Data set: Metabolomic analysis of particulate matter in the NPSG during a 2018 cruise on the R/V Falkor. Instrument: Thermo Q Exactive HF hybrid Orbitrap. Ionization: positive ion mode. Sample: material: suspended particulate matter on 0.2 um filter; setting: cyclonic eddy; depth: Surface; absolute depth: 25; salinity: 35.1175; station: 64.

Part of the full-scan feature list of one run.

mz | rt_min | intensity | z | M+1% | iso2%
404.264 | 7.05 | 4.4e4 | - | - | -
80.132 | 7.06 | 2.8e5 | - | - | -
292.908 | 7.06 | 1.2e5 | - | - | -
228.135 | 7.06 | 9.6e4 | - | - | -
318.900 | 7.06 | 6.2e4 | - | - | -
223.097 | 7.06 | 5.9e4 | - | - | -
147.080 | 7.06 | 5.5e4 | - | - | -
137.133 | 7.06 | 4.8e4 | - | - | -
198.124 | 7.08 | 1.9e5 | - | - | -
133.101 | 7.08 | 1.1e5 | - | - | -
285.030 | 7.08 | 7.6e4 | - | - | -
295.152 | 7.08 | 6.8e4 | - | - | -
173.117 | 7.08 | 5.6e4 | - | - | -
271.190 | 7.08 | 5.3e4 | - | - | -
145.086 | 7.08 | 4.3e4 | - | - | -
103.087 | 7.08 | 4.1e4 | - | - | -
122.007 | 7.09 | 2.6e5 | - | - | -
125.130 | 7.09 | 5.8e4 | - | - | -
399.200 | 7.09 | 5.7e4 | - | - | -
154.134 | 7.09 | 5.7e4 | - | - | -
149.117 | 7.09 | 5.2e4 | - | - | -
240.123 | 7.09 | 4.9e4 | - | - | -
259.154 | 7.09 | 4.7e4 | - | - | -
144.063 | 7.13 | 6.0e4 | - | - | -
142.052 | 7.14 | 4.9e4 | - | - | -
220.154 | 7.16 | 5.2e4 | - | - | -
153.102 | 7.16 | 5.2e4 | - | - | -
212.136 | 7.16 | 4.6e4 | - | - | -
411.990 | 7.16 | 4.5e4 | - | - | -
121.966 | 7.19 | 6.0e4 | - | - | -
404.228 | 7.19 | 4.8e4 | - | - | -
153.066 | 7.19 | 4.5e4 | - | - | -
110.105 | 7.19 | 4.3e4 | - | - | -
205.122 | 7.20 | 4.1e4 | - | - | -
154.050 | 7.23 | 4.6e4 | - | - | -
157.086 | 7.25 | 2.2e5 | - | - | -
211.080 | 7.25 | 7.1e4 | - | - | -
122.105 | 7.25 | 5.8e4 | - | - | -
149.060 | 7.25 | 5.6e4 | - | - | -
182.045 | 7.25 | 5.4e4 | - | - | -
200.092 | 7.25 | 5.2e4 | - | - | -
232.191 | 7.25 | 4.4e4 | - | - | -
71.050 | 7.26 | 4.5e4 | - | - | -
167.154 | 7.26 | 4.4e4 | - | - | -
216.086 | 7.26 | 4.0e4 | - | - | -
367.094 | 7.28 | 3.0e5 | - | - | -
127.087 | 7.28 | 2.7e5 | - | - | -
140.082 | 7.28 | 2.5e5 | - | - | -
109.076 | 7.28 | 2.4e5 | - | - | -
131.118 | 7.28 | 1.8e5 | - | - | -
113.071 | 7.28 | 1.8e5 | - | - | -
117.103 | 7.28 | 1.8e5 | - | - | -
152.082 | 7.28 | 9.2e4 | - | - | -
122.071 | 7.28 | 8.7e4 | - | - | -
172.116 | 7.28 | 8.1e4 | - | - | -
225.123 | 7.28 | 7.2e4 | - | - | -
139.086 | 7.28 | 6.6e4 | - | - | -
84.056 | 7.28 | 5.9e4 | - | - | -
114.055 | 7.28 | 5.5e4 | - | - | -
84.045 | 7.28 | 5.3e4 | - | - | -
355.174 | 7.28 | 4.9e4 | - | - | -
339.142 | 7.31 | 5.4e4 | - | - | -
378.249 | 7.31 | 5.1e4 | - | - | -
357.152 | 7.31 | 4.9e4 | - | - | -
213.112 | 7.33 | 1.5e5 | - | - | -
257.101 | 7.33 | 6.8e4 | - | - | -
107.050 | 7.33 | 3.7e4 | - | - | -
178.108 | 7.34 | 2.6e5 | - | - | -
335.190 | 7.34 | 6.4e4 | - | - | -
142.086 | 7.34 | 6.3e4 | - | - | -
255.084 | 7.34 | 5.9e4 | - | - | -
299.185 | 7.34 | 5.4e4 | - | - | -
317.160 | 7.34 | 5.0e4 | - | - | -
101.079 | 7.34 | 4.5e4 | - | - | -
223.064 | 7.36 | 2.2e5 | - | - | -
330.712 | 7.36 | 6.4e4 | - | - | -
269.100 | 7.36 | 5.9e4 | - | - | -
310.310 | 7.36 | 5.4e4 | - | - | -
450.270 | 7.36 | 5.0e4 | - | - | -
157.170 | 7.36 | 4.9e4 | - | - | -
396.223 | 7.36 | 4.2e4 | - | - | -
174.076 | 7.36 | 4.2e4 | - | - | -
344.207 | 7.36 | 4.1e4 | - | - | -
332.710 | 7.37 | 6.9e4 | - | - | -
159.117 | 7.37 | 5.1e4 | - | - | -
284.099 | 7.42 | 6.2e4 | - | - | -
235.132 | 7.42 | 4.6e4 | - | - | -
140.071 | 7.42 | 3.9e4 | - | - | -
158.118 | 7.44 | 2.4e5 | - | - | -
169.050 | 7.44 | 1.3e5 | - | - | -
250.129 | 7.44 | 1.2e5 | - | - | -
196.097 | 7.44 | 8.6e4 | - | - | -
158.027 | 7.44 | 4.8e4 | - | - | -
110.069 | 7.44 | 4.2e4 | - | - | -
394.208 | 7.44 | 3.9e4 | - | - | -
194.118 | 7.45 | 2.7e5 | - | - | -
167.922 | 7.45 | 9.0e4 | - | - | -
228.804 | 7.45 | 6.4e4 | - | - | -
247.167 | 7.45 | 4.7e4 | - | - | -
145.050 | 7.47 | 1.2e5 | - | - | -
